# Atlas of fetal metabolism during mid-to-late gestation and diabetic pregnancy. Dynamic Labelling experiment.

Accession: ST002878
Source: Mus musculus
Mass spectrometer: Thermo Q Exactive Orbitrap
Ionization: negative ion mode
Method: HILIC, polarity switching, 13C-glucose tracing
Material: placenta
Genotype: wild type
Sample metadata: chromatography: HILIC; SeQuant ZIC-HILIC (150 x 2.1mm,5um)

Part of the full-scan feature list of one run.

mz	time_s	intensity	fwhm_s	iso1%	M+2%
604.8077	937	7.1e4	13	-	-
657.7897	937	6.9e4	13	-	-
327.9215	937	5.1e4	13	-	-
836.7332	937	4.1e4	16	-	-
838.7217	937	3.5e4	20	-	-
155.9853	937	3.1e4	13	-	-
165.9720	937	2.0e4	16	-	-
269.2480	937	1.5e4	399	-	-
693.7599	940	9.4e4	10	-	-
808.7503	940	8.8e4	17	-	-
596.8207	940	8.3e4	13	-	-
799.7246	940	7.3e4	10	-	-
551.8262	940	7.3e4	13	-	-
339.8976	940	6.7e4	13	-	-
779.7276	940	6.4e4	17	-	-
852.7069	940	6.2e4	13	-	-
571.8215	940	5.8e4	17	-	-
832.7072	940	5.2e4	17	-	-
885.6922	940	4.6e4	30	-	-
958.6707	940	3.9e4	27	-	-
106.9923	940	3.1e4	13	-	-
562.7967	943	1.5e5	10	-	-
293.8979	943	1.2e5	10	-	-
359.8693	943	1.1e5	10	-	-
253.9053	943	8.2e4	14	-	-
246.9031	943	5.3e4	14	-	-
206.9103	947	1.2e5	17	-	-
269.8793	947	1.0e5	14	-	-
262.8771	947	1.0e5	14	-	-
187.9331	947	5.9e4	14	-	-
222.9227	947	5.9e4	17	-	-
140.9382	950	1.2e5	28	-	-
602.6740	950	1.1e5	10	-	-
482.7340	950	8.7e4	10	-	-
161.9561	950	8.4e4	24	-	-
407.7909	950	6.0e4	10	-	-
463.7570	950	4.3e4	10	-	-
158.9488	950	3.1e4	24	-	-
207.1380	950	1.5e4	196	-	-
194.9067	953	1.6e5	28	-	-
203.9073	953	7.5e4	21	-	-
287.8514	953	6.5e4	17	-	-
238.8966	953	6.4e4	21	-	-
479.7309	953	6.2e4	24	-	-
561.6765	953	5.8e4	24	-	-
81.9686	953	5.3e4	27	-	-
160.9407	953	3.5e4	14	-	-
184.9282	953	3.5e4	24	-	-
160.9543	953	3.1e4	24	-	-
500.7062	953	2.9e4	24	-	-
703.5773	953	2.9e4	17	-	-
460.7524	953	2.9e4	24	-	-
704.5771	953	2.8e4	21	-	-
196.9049	953	2.6e4	24	-	-
322.8406	953	2.6e4	21	-	-
116.9519	953	2.6e4	17	-	-
558.7100	953	2.5e4	21	-	-
119.0002	957	2.1e5	21	-	-
650.5952	957	2.1e5	21	23	64
98.9472	957	2.0e5	14	-	-
612.6396	957	2.0e5	17	-	-
416.7624	957	2.0e5	27	-	-
392.7828	957	1.9e5	17	-	-
320.8425	957	1.7e5	21	-	-
219.8811	957	1.7e5	14	-	-
476.7260	957	1.6e5	17	-	-
439.7387	957	1.6e5	17	-	-
498.7080	957	1.6e5	27	-	-
552.6761	957	1.6e5	24	-	-
634.6216	957	1.5e5	24	15	58
218.9129	957	1.5e5	17	-	-
341.8192	957	1.5e5	24	-	-
359.7915	957	1.4e5	17	-	-
378.7676	957	1.3e5	17	-	-
296.8227	957	1.3e5	17	-	-
438.7702	957	1.3e5	17	-	-
536.7281	957	1.3e5	17	-	-
574.6839	957	1.2e5	17	-	-
614.6378	957	1.2e5	21	-	-
401.7829	957	1.2e5	17	-	-
310.8372	957	1.1e5	14	-	-
125.9584	957	1.1e5	31	-	-
596.6659	957	1.0e5	24	-	-
174.9228	957	1.0e5	17	-	-
300.8586	957	9.7e4	17	-	-
256.8692	957	9.6e4	17	-	-
423.7649	957	9.2e4	27	-	-
788.5071	957	8.9e4	14	-	-
458.7545	957	8.8e4	27	-	-
179.9282	957	8.8e4	17	-	-
434.7342	957	8.6e4	17	-	-
495.7050	957	8.4e4	17	-	-
554.6741	957	7.9e4	24	-	-
516.6796	957	7.9e4	17	-	-
441.7368	957	7.8e4	17	-	-
212.8790	957	7.7e4	14	-	-
928.4179	957	7.1e4	14	-	-
752.5493	957	6.9e4	14	-	-
772.5331	957	6.8e4	21	-	-
674.6395	957	6.7e4	14	-	-
